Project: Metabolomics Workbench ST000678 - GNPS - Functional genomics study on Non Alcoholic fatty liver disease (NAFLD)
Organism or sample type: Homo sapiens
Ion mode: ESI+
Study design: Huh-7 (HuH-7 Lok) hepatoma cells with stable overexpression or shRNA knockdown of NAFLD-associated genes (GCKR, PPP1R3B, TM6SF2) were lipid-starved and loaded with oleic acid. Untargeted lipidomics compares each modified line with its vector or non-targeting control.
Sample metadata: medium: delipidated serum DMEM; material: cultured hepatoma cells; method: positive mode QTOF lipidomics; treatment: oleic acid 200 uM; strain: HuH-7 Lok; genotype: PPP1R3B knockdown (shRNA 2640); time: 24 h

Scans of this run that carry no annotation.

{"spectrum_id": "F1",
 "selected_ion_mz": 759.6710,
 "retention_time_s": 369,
 "ms2": [[86.0979, 4], [124.9998, 11], [166.0622, 2], [184.0727, 100], [184.8554, 3], [184.9617, 6], [185.0750, 40], [495.3260, 2], [523.3552, 3], [576.5062, 3], [757.1494, 17]]}

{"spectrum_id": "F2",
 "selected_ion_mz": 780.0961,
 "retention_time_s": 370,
 "ms2": [[146.9809, 9], [184.0739, 27], [467.2636, 6], [575.5146, 13], [591.5359, 14], [597.4877, 80], [721.4753, 100], [721.5647, 13], [758.5608, 32], [758.6038, 8], [759.5790, 58], [760.5757, 30]]}

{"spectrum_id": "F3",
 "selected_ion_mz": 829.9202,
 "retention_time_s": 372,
 "ms2": [[184.0727, 100], [185.0844, 5], [628.5133, 3], [628.5505, 4], [629.5353, 3], [629.5499, 8], [647.4954, 9], [647.5185, 4], [746.5652, 49], [746.6060, 4], [771.5339, 5], [771.5522, 6], [771.5856, 13], [809.5684, 3], [811.5926, 7], [811.6259, 4], [812.5569, 4]]}

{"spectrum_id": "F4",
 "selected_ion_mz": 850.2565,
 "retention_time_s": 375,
 "ms2": [[184.0703, 3], [266.9988, 6], [281.0487, 8], [297.0887, 5], [341.0243, 6], [355.0708, 32], [371.0988, 23], [429.0876, 16], [445.1209, 21], [503.0934, 4], [519.1273, 6], [651.5052, 8], [665.5558, 20], [665.5800, 6], [768.5607, 11], [815.1841, 8], [815.2290, 6], [850.2501, 100]]}

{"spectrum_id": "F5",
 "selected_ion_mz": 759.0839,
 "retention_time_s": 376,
 "ms2": [[86.0976, 2], [125.0000, 6], [184.0727, 100], [185.0758, 10], [757.1486, 2]]}

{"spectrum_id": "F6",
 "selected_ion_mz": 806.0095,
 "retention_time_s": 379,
 "ms2": [[184.0735, 33], [185.0783, 5], [601.5069, 3], [617.5421, 3], [623.4858, 8], [623.5082, 14], [649.5135, 3], [650.5148, 10], [650.5404, 3], [746.5482, 3], [746.5782, 4], [747.4933, 19], [747.5700, 100], [748.5773, 17], [784.5842, 4], [784.6168, 4], [785.5869, 5], [786.5726, 3]]}

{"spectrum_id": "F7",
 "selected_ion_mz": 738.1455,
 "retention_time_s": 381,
 "ms2": [[164.0050, 20], [164.0141, 5], [184.0742, 46], [185.0742, 23], [186.0764, 17], [186.0936, 6], [575.5023, 68], [597.4818, 99], [597.5104, 27], [599.5087, 19], [679.4684, 10], [695.4390, 18], [695.4589, 100], [736.1682, 7]]}

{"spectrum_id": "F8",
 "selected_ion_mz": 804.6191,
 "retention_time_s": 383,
 "ms2": [[184.0730, 16], [649.5177, 15], [746.5703, 100], [804.6075, 68]]}

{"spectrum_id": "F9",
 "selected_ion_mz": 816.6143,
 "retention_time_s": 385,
 "ms2": [[184.0725, 83], [389.2952, 3], [550.3252, 4], [603.5331, 3], [629.5480, 8], [630.5362, 5], [630.5650, 4], [631.5547, 42], [675.5293, 100], [758.5652, 70], [813.9798, 4]]}

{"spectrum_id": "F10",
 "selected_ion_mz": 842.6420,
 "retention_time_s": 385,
 "ms2": [[184.0720, 10], [784.5845, 100], [842.6315, 20]]}

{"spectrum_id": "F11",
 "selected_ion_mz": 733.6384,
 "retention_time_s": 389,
 "ms2": [[124.9993, 2], [184.0733, 100], [185.0764, 26], [186.0776, 10], [715.5944, 4]]}

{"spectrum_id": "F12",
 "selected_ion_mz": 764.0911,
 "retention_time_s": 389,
 "ms2": [[184.0710, 12], [185.0798, 3], [578.5211, 9], [579.5320, 100], [579.5634, 12], [623.5048, 48], [623.5446, 9], [697.4633, 4], [756.5798, 10]]}

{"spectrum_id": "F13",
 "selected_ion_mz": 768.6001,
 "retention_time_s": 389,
 "ms2": [[339.2892, 5], [340.2927, 7], [341.2961, 4], [579.5347, 24], [625.5193, 13], [626.5225, 19], [627.5247, 100]]}

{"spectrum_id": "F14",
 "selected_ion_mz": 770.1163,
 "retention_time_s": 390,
 "ms2": [[184.0753, 10], [339.2886, 13], [340.2947, 6], [341.2911, 6], [342.2932, 6], [478.3460, 3], [575.4818, 3], [575.5056, 4], [579.5403, 9], [580.5373, 49], [581.5400, 41], [625.5172, 6], [626.5215, 28], [627.5314, 46], [628.5289, 100], [629.5358, 56], [734.5640, 4], [753.5735, 3]]}

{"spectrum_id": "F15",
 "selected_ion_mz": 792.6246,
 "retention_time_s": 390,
 "ms2": [[184.0729, 22], [605.5524, 3], [606.5481, 4], [607.5568, 21], [651.5336, 84], [734.5693, 100]]}

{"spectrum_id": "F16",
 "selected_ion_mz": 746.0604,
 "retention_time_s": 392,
 "ms2": [[125.0004, 3], [184.0730, 100], [285.2412, 11], [311.2593, 14], [313.2746, 12], [339.2895, 14], [549.4864, 46], [567.4984, 15], [573.4785, 4], [602.5148, 4], [603.5331, 12], [604.5292, 22], [605.5294, 4], [697.4700, 6], [698.4827, 5], [734.5718, 49], [735.5734, 46], [746.0594, 15]]}

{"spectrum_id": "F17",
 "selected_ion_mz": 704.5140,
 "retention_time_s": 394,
 "ms2": [[184.0736, 13], [563.5021, 100]]}

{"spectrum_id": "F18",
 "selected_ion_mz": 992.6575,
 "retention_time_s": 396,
 "ms2": [[248.0982, 5], [249.1128, 4], [342.2991, 6], [629.5342, 8], [629.5530, 31], [630.5580, 100], [631.5656, 4], [631.5841, 13]]}

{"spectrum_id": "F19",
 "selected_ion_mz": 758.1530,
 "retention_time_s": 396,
 "ms2": [[184.0726, 100], [185.0771, 5], [616.5140, 6], [617.5289, 3], [740.5981, 9]]}

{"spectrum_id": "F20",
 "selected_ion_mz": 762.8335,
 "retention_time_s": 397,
 "ms2": [[86.0977, 3], [124.9998, 8], [184.0725, 100], [185.0752, 57], [186.0771, 33], [760.1594, 13]]}

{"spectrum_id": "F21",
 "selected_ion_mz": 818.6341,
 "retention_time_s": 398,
 "ms2": [[184.0726, 12], [677.5408, 2], [760.5824, 100], [818.6335, 26]]}

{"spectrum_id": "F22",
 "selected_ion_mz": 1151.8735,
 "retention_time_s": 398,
 "ms2": [[184.0720, 7], [599.4842, 2], [600.5101, 2], [723.4904, 9], [724.4824, 3], [748.5753, 2], [749.5881, 4], [760.5840, 96], [761.5848, 48], [782.5652, 100], [783.5710, 47], [783.6129, 3], [784.6103, 3], [1151.8660, 47]]}

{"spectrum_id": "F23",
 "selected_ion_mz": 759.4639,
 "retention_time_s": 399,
 "ms2": [[184.0727, 100], [185.0765, 18], [186.0774, 3], [616.5291, 2], [757.1854, 3]]}

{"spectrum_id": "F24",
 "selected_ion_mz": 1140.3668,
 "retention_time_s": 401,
 "ms2": [[603.5223, 10], [603.5590, 3], [625.5332, 5], [734.5571, 7], [760.5884, 55], [786.5968, 100]]}

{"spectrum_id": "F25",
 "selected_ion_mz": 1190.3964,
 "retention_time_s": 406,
 "ms2": [[184.0730, 6], [625.5115, 3], [749.5023, 7], [774.6074, 8], [786.5990, 87], [787.6058, 8], [808.5856, 100], [809.5775, 8], [1190.3934, 28]]}

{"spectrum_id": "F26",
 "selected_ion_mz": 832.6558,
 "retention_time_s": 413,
 "ms2": [[184.0729, 12], [604.5360, 8], [745.5598, 7], [774.6010, 100]]}

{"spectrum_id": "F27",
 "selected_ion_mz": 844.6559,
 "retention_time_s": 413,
 "ms2": [[184.0728, 11], [703.5680, 9], [786.6002, 100], [844.6544, 20]]}

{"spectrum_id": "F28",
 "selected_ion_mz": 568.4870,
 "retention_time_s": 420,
 "ms2": [[284.2923, 4], [295.2246, 6], [297.2431, 3], [298.2861, 2], [299.2573, 100], [309.2409, 23], [311.2606, 3], [313.2733, 43], [533.4575, 52], [550.4839, 3], [550.5539, 25], [551.4611, 3], [551.4900, 3], [568.4948, 65]]}

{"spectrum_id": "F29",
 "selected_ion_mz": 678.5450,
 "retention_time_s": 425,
 "ms2": [[537.5213, 100], [549.3110, 4], [605.3793, 8], [661.4407, 29], [678.5361, 82]]}

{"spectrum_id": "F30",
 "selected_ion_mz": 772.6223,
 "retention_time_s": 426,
 "ms2": [[184.0732, 24], [629.5490, 10], [630.5518, 15], [631.5568, 100]]}

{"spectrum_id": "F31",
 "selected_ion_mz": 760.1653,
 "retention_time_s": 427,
 "ms2": [[124.9999, 2], [184.0730, 100], [185.0768, 6], [618.5523, 12], [619.5526, 19]]}

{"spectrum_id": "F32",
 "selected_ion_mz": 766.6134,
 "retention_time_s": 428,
 "ms2": [[184.0729, 8], [185.0750, 4], [186.0782, 4], [187.0807, 1], [339.2875, 2], [603.5424, 1], [611.5375, 4], [625.5144, 29], [723.4944, 1], [766.6095, 100]]}

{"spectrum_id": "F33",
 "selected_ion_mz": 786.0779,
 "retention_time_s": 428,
 "ms2": [[124.9996, 3], [184.0735, 100], [185.0764, 3], [767.6413, 3]]}

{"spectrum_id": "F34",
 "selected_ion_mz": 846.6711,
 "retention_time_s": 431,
 "ms2": [[184.0731, 10], [788.6163, 100], [846.6686, 24]]}

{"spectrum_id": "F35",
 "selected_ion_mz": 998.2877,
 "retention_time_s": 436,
 "ms2": [[221.0839, 1], [223.0634, 1], [266.9988, 2], [281.0498, 6], [297.0847, 1], [341.0161, 5], [355.0689, 16], [371.1016, 16], [429.0883, 14], [445.1225, 11], [503.1064, 6], [519.1379, 2], [579.5281, 1], [593.1536, 1], [720.5508, 1], [814.6283, 2], [963.2477, 10], [998.2839, 100]]}

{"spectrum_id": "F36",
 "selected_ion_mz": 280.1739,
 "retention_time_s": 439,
 "ms2": [[121.0288, 5], [122.0324, 4], [149.0232, 99], [150.0265, 100], [205.0873, 6], [206.0890, 18]]}

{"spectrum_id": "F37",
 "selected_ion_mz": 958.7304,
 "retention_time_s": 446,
 "ms2": [[250.2544, 9], [264.2696, 3], [598.5911, 12], [600.6040, 2], [603.5305, 2], [616.6000, 74], [631.5656, 2], [634.6071, 15], [778.6626, 6], [814.6156, 3], [840.6448, 2], [841.6329, 2], [841.6830, 2], [940.7068, 77], [941.6000, 5], [958.7226, 100]]}

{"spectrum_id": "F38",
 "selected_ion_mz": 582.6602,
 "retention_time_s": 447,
 "ms2": [[59.0638, 6], [257.2424, 5], [270.2435, 3], [283.2271, 3], [285.2370, 4], [298.2746, 5], [309.2396, 16], [311.2559, 14], [313.2748, 100], [326.3146, 5], [339.2850, 7], [341.3104, 3], [547.4729, 53], [549.4911, 5], [564.5500, 3], [564.5700, 3], [565.4645, 3], [565.4927, 3]]}

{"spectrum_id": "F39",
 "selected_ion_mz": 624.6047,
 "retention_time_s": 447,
 "ms2": [[59.0629, 10], [311.2555, 4], [313.2601, 5], [325.2357, 8], [326.2792, 7], [327.2675, 5], [338.2772, 5], [339.2834, 6], [340.2967, 9], [341.2968, 5], [353.2704, 29], [381.3029, 11], [547.4747, 15], [589.5049, 46], [606.5653, 5], [607.5145, 10], [607.5439, 4], [624.5990, 100]]}

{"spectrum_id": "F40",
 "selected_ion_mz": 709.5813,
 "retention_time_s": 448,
 "ms2": [[205.1936, 6], [227.1759, 7], [271.2423, 10], [272.2422, 5], [289.2495, 5], [293.2283, 6], [294.2253, 9], [310.2218, 6], [311.2322, 10], [312.2485, 9], [363.2899, 68], [364.2921, 86], [385.2740, 71], [386.2745, 100], [600.4832, 7], [674.5208, 43], [692.5283, 57], [692.5801, 9]]}

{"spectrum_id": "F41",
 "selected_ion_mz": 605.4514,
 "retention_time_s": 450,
 "ms2": [[147.1152, 1], [215.1413, 3], [223.0523, 9], [241.0611, 2], [243.1735, 3], [271.2031, 8], [279.1133, 24], [297.1269, 4], [299.2550, 2], [334.1217, 1], [335.1758, 20], [343.0863, 3], [417.1541, 2], [437.1326, 1], [493.1912, 1], [549.2567, 3], [587.5042, 7], [605.4501, 100]]}

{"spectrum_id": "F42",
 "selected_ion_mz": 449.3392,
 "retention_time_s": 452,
 "ms2": [[59.0627, 42], [171.1415, 2], [432.1809, 5], [449.3368, 100]]}

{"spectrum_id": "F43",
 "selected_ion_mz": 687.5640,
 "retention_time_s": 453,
 "ms2": [[294.2298, 2], [295.2340, 2], [311.2428, 2], [312.2410, 4], [313.2419, 2], [339.2867, 9], [340.2920, 24], [341.2954, 22], [342.2988, 10], [385.2670, 2], [386.2855, 2], [387.2784, 5], [388.2796, 3], [551.3310, 2], [650.5054, 1], [652.5217, 11], [670.5335, 17], [687.5668, 100]]}

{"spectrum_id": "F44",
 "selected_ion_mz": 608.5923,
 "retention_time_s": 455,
 "ms2": [[309.2440, 18], [311.2565, 8], [313.2722, 7], [327.0695, 6], [328.0719, 6], [339.2896, 100], [341.3096, 5], [383.1422, 10], [384.1457, 12], [439.1969, 9], [440.2090, 26], [495.2693, 22], [496.2720, 92], [551.3228, 4], [551.3465, 6], [552.3356, 76], [573.4910, 54], [591.4894, 11]]}

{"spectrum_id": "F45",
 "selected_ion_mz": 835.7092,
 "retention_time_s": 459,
 "ms2": [[652.5989, 56], [776.5914, 100], [832.9977, 3]]}

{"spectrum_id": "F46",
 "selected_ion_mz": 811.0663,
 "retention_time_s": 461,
 "ms2": [[184.0744, 45], [605.5408, 5], [626.5276, 6], [626.5956, 16], [627.5140, 8], [627.5929, 81], [628.5813, 11], [630.6158, 19], [631.6133, 10], [648.6396, 15], [670.5883, 20], [750.5695, 11], [751.5146, 6], [751.5828, 100], [752.5474, 10], [752.5887, 17], [775.6188, 7], [808.5745, 6]]}

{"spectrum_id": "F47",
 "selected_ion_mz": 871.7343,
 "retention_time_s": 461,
 "ms2": [[184.0733, 15], [813.6849, 100], [871.7339, 19]]}

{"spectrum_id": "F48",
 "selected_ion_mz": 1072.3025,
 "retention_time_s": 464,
 "ms2": [[221.0831, 1], [223.0630, 1], [266.9970, 1], [281.0516, 4], [341.0162, 4], [355.0677, 15], [371.1013, 12], [429.0877, 11], [445.1191, 10], [503.1049, 5], [519.1361, 2], [664.4490, 2], [665.4634, 2], [799.1685, 1], [815.2211, 1], [1037.2701, 8], [1037.3051, 1], [1072.3007, 100]]}

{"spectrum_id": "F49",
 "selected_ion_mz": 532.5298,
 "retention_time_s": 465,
 "ms2": [[89.0614, 10], [133.0805, 2], [151.0969, 42], [280.2622, 5], [319.2907, 2], [329.2167, 11], [333.2836, 3], [333.3026, 7], [497.3435, 1], [515.3652, 2], [515.4112, 17], [532.5289, 100]]}

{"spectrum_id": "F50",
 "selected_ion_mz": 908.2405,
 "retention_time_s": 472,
 "ms2": [[223.0600, 2], [267.0065, 2], [281.0492, 5], [297.0837, 3], [341.0170, 6], [355.0710, 18], [371.0986, 15], [429.0903, 9], [445.1199, 11], [490.3585, 8], [503.0966, 2], [519.1395, 3], [629.5077, 2], [630.5137, 6], [848.6298, 4], [849.5797, 3], [868.6818, 5], [908.2359, 100]]}

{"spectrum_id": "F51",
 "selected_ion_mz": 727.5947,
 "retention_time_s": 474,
 "ms2": [[59.0643, 6], [295.1975, 15], [351.2200, 5], [369.2380, 3], [381.3033, 8], [382.3035, 6], [427.2710, 2], [551.4286, 4], [607.4681, 28], [667.4803, 100], [668.4642, 5], [668.5054, 6], [686.4377, 15], [686.4574, 4], [710.5537, 5]]}

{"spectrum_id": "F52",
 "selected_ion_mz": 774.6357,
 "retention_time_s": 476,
 "ms2": [[184.0732, 17], [633.5824, 33], [774.6295, 100]]}

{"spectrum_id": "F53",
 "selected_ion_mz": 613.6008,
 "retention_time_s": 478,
 "ms2": [[239.2368, 3], [240.2403, 2], [257.2477, 2], [265.2529, 3], [266.2563, 3], [312.2651, 2], [313.2728, 62], [314.2767, 62], [339.2883, 57], [340.2922, 62], [342.3086, 2], [576.6816, 2], [577.5190, 7], [578.5208, 100], [580.1025, 3], [596.5317, 11]]}

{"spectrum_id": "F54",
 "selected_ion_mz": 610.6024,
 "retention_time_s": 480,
 "ms2": [[265.2463, 3], [270.2379, 6], [285.2534, 5], [311.2585, 47], [313.2756, 10], [326.3037, 3], [337.2687, 8], [339.2912, 60], [341.3118, 7], [354.3384, 3], [355.0689, 7], [575.4631, 2], [575.5032, 100], [577.5267, 6], [592.5881, 7], [593.5137, 16], [603.5163, 4], [610.6058, 9]]}

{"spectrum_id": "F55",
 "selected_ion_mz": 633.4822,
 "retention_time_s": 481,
 "ms2": [[248.2358, 3], [249.2383, 3], [262.2481, 1], [266.2491, 1], [271.2403, 1], [299.2640, 1], [303.2698, 2], [313.2778, 2], [327.2881, 4], [339.2922, 2], [377.3025, 2], [377.3271, 1], [597.5749, 3], [614.5675, 2], [615.5397, 8], [615.5888, 18], [631.4718, 1], [633.4836, 100]]}

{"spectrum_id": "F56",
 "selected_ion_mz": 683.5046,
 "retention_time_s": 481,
 "ms2": [[341.0182, 2], [345.1797, 1], [355.0647, 1], [383.2941, 1], [384.3036, 3], [397.3598, 2], [429.0924, 3], [496.2646, 1], [553.3237, 1], [554.3387, 2], [605.5583, 1], [609.3988, 1], [610.3783, 1], [610.4075, 4], [648.5405, 1], [665.6291, 1], [666.4651, 13], [683.5007, 100]]}

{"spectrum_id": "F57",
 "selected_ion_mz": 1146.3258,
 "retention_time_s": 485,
 "ms2": [[221.0865, 1], [267.0015, 1], [281.0512, 3], [295.1041, 1], [297.0812, 1], [341.0165, 4], [355.0694, 14], [371.1013, 12], [415.0370, 1], [429.0882, 10], [445.1205, 8], [503.1057, 4], [519.1357, 2], [577.1270, 1], [836.1841, 1], [1095.2596, 1], [1111.2898, 12], [1146.3282, 100]]}

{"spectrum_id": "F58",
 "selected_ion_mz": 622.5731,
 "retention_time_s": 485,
 "ms2": [[339.2891, 28], [340.2926, 31], [530.5046, 2], [604.5366, 100]]}

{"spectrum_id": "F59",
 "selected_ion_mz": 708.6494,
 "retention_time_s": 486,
 "ms2": [[88.0792, 6], [88.1127, 24], [184.0715, 1], [309.2068, 1], [321.2049, 3], [392.2191, 1], [495.2538, 2], [495.2744, 7], [551.3552, 5], [607.3715, 6], [607.4014, 3], [648.4774, 1], [648.5029, 5], [660.5303, 1], [663.4273, 3], [663.4663, 7], [691.6556, 2], [708.6432, 100]]}

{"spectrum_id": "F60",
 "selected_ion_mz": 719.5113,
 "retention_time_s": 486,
 "ms2": [[321.2101, 62], [347.2249, 6], [377.2171, 2], [377.2386, 7], [578.5254, 5], [599.4662, 3], [603.4572, 2], [604.5347, 3], [628.6093, 3], [659.4924, 100]]}

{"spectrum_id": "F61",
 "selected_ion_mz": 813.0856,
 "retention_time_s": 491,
 "ms2": [[184.0734, 100], [265.2650, 8], [627.5099, 8], [627.5582, 12], [628.5380, 43], [632.6329, 88], [633.6521, 21], [634.6448, 14], [650.6401, 90], [651.6400, 25], [669.5412, 5], [671.6146, 5], [753.4948, 14], [753.5332, 9], [753.5809, 41], [794.6267, 5], [794.6645, 7], [795.6754, 9]]}

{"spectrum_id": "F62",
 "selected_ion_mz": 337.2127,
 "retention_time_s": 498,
 "ms2": [[59.0632, 100], [254.1381, 2], [279.0876, 3], [295.1799, 3], [337.2132, 66]]}

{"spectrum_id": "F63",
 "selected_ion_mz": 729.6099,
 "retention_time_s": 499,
 "ms2": [[59.0642, 5], [328.2896, 2], [383.3066, 3], [384.3132, 3], [384.3252, 5], [427.2541, 2], [456.3007, 3], [644.5484, 5], [664.4109, 4], [669.5689, 1], [671.5791, 1], [694.4654, 4], [694.5803, 2], [694.6268, 5], [711.5859, 2], [712.5565, 3], [712.5852, 6], [729.6083, 100]]}

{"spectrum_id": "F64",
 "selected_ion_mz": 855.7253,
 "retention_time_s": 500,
 "ms2": [[184.0731, 12], [669.5483, 1], [713.6477, 1], [714.6475, 12], [796.6060, 1], [797.6768, 1], [797.7095, 1], [797.7379, 1], [837.7016, 2], [837.7249, 1], [838.7272, 1], [855.7158, 100]]}

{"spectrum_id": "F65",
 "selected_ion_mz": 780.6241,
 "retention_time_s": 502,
 "ms2": [[521.4603, 3], [547.4660, 2], [575.5045, 2], [639.6083, 70], [780.6263, 100]]}

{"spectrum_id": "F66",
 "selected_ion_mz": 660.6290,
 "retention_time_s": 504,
 "ms2": [[262.2506, 6], [264.2655, 3], [276.2670, 25], [294.2783, 4], [612.6099, 3], [624.6093, 13], [642.6164, 100], [660.6197, 66]]}

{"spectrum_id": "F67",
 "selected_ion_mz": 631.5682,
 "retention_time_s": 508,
 "ms2": [[135.1155, 2], [247.2414, 2], [252.2680, 12], [253.2719, 7], [264.2685, 100], [265.2717, 83], [282.2794, 18], [283.2824, 16], [293.2828, 5], [601.6089, 13], [613.6107, 48], [629.5549, 3], [629.6047, 4]]}

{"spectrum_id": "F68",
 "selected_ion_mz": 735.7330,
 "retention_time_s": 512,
 "ms2": [[88.1130, 17], [184.0729, 8], [185.0771, 1], [264.2668, 3], [349.2445, 1], [364.2193, 1], [380.2218, 1], [610.2516, 1], [630.6152, 13], [631.5760, 1], [648.6336, 6], [669.5358, 1], [675.5178, 3], [700.6016, 1], [702.4940, 1], [733.2330, 1], [733.3677, 1], [735.7330, 100]]}

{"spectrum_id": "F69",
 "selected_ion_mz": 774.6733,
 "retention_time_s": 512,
 "ms2": [[124.9982, 1], [184.0731, 19], [374.2007, 1], [633.5786, 2], [633.6177, 1], [672.5723, 1], [673.5646, 1], [697.5367, 1], [714.4870, 2], [714.5128, 1], [757.5728, 1], [757.6729, 1], [772.1897, 1], [774.6692, 100]]}

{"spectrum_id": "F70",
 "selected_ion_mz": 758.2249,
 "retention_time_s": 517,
 "ms2": [[147.0646, 2], [184.0735, 3], [207.0278, 1], [221.0836, 3], [266.9964, 1], [281.0512, 15], [295.0993, 1], [326.9596, 1], [341.0214, 7], [355.0718, 5], [400.9897, 1], [415.0373, 5], [429.0901, 8], [474.9988, 1], [503.1078, 12], [741.1912, 1], [758.2239, 100]]}

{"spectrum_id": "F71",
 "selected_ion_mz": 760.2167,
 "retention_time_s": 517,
 "ms2": [[147.0639, 2], [184.0732, 26], [221.0892, 2], [281.0526, 7], [282.0546, 3], [283.0442, 5], [341.0235, 1], [342.0168, 2], [343.0156, 2], [355.0665, 3], [357.0789, 2], [417.0353, 2], [429.0863, 3], [431.0938, 3], [503.1136, 3], [504.1083, 2], [505.1044, 6], [760.2207, 100]]}

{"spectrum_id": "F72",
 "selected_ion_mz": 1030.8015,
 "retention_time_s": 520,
 "ms2": [[339.2870, 4], [577.5183, 97], [603.5319, 42], [605.5430, 5], [706.7089, 4], [899.7404, 3], [935.5559, 3], [995.7710, 13], [1013.7798, 14], [1030.8083, 100]]}

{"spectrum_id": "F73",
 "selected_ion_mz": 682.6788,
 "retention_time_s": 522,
 "ms2": [[59.0635, 6], [339.2914, 5], [340.2911, 9], [341.2981, 8], [381.3395, 6], [382.3389, 12], [383.3387, 11], [496.2698, 6], [497.2738, 9], [552.3304, 7], [553.3195, 4], [553.3416, 7], [609.3972, 21], [619.6224, 8], [637.6316, 4], [647.5853, 100], [665.4569, 74], [665.5916, 17]]}

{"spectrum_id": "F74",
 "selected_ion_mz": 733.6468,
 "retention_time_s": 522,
 "ms2": [[59.0629, 12], [184.0727, 3], [381.2898, 1], [381.3035, 1], [382.3047, 2], [434.3344, 1], [592.5347, 1], [592.6069, 1], [628.5184, 1], [632.6240, 2], [656.5742, 1], [698.5607, 1], [698.6112, 1], [716.5763, 1], [716.6021, 1], [731.2943, 1], [733.6393, 100]]}
